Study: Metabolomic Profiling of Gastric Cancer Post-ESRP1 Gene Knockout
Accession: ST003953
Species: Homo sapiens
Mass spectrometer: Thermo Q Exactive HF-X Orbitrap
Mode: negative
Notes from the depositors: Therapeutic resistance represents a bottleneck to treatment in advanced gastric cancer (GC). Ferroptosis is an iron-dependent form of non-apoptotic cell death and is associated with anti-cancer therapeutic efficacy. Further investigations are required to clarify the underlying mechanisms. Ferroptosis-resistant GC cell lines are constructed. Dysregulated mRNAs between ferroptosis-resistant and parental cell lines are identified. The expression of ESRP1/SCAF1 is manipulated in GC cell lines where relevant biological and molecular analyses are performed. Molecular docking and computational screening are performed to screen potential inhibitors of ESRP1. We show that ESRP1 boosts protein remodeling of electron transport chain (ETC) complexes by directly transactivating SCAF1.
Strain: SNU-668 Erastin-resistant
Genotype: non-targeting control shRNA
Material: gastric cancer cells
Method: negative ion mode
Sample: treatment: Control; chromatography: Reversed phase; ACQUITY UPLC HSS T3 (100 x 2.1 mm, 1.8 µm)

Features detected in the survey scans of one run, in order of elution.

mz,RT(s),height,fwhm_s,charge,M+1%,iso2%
400.6913,393,5.4e5,13,-,-,-
779.5182,393,3.8e5,7,-,-,-
145.0497,393,3.5e5,39,-,-,-
140.8716,393,2.9e5,12,-,-,-
210.9493,394,8.3e5,12,-,-,-
218.9648,394,3.5e5,40,-,-,-
601.3251,394,3.3e5,2,-,-,-
534.5791,394,3.1e5,9,-,-,-
277.8742,394,2.9e5,4,-,-,-
373.7461,394,2.8e5,10,-,-,-
413.7337,394,2.8e5,11,-,-,-
163.8461,394,2.7e5,13,-,-,-
82.9780,394,2.7e5,18,-,-,-
427.7102,394,6.6e5,11,-,-,-
843.5491,394,5.9e5,9,-,-,-
192.9582,394,4.0e5,5,-,-,-
462.6442,394,3.6e5,12,-,-,-
445.6813,394,3.6e5,9,-,-,-
869.5648,394,3.4e5,5,-,-,-
183.9301,394,2.8e5,12,-,-,-
550.5537,394,2.7e5,5,-,-,-
272.7949,395,7.5e5,17,-,-,-
558.3321,395,6.1e5,4,-,-,-
508.3396,395,5.4e5,4,-,-,-
119.9696,395,5.0e5,18,-,-,-
485.6688,395,5.0e5,10,-,-,-
346.7273,395,4.2e5,12,-,-,-
568.3610,395,3.5e5,3,-,-,-
545.6240,395,3.2e5,4,-,-,-
519.6136,395,3.1e5,2,-,-,-
804.5303,395,2.8e5,4,-,-,-
530.6588,395,2.7e5,7,-,-,-
146.9581,395,5.8e5,7,-,-,-
458.6500,395,4.7e5,14,-,-,-
460.6470,395,4.6e5,14,-,-,-
354.7862,395,4.5e5,7,-,-,-
476.6209,395,4.2e5,12,-,-,-
474.6236,395,3.7e5,10,-,-,-
528.6613,395,2.9e5,5,-,-,-
369.7519,396,1.0e6,11,-,-,-
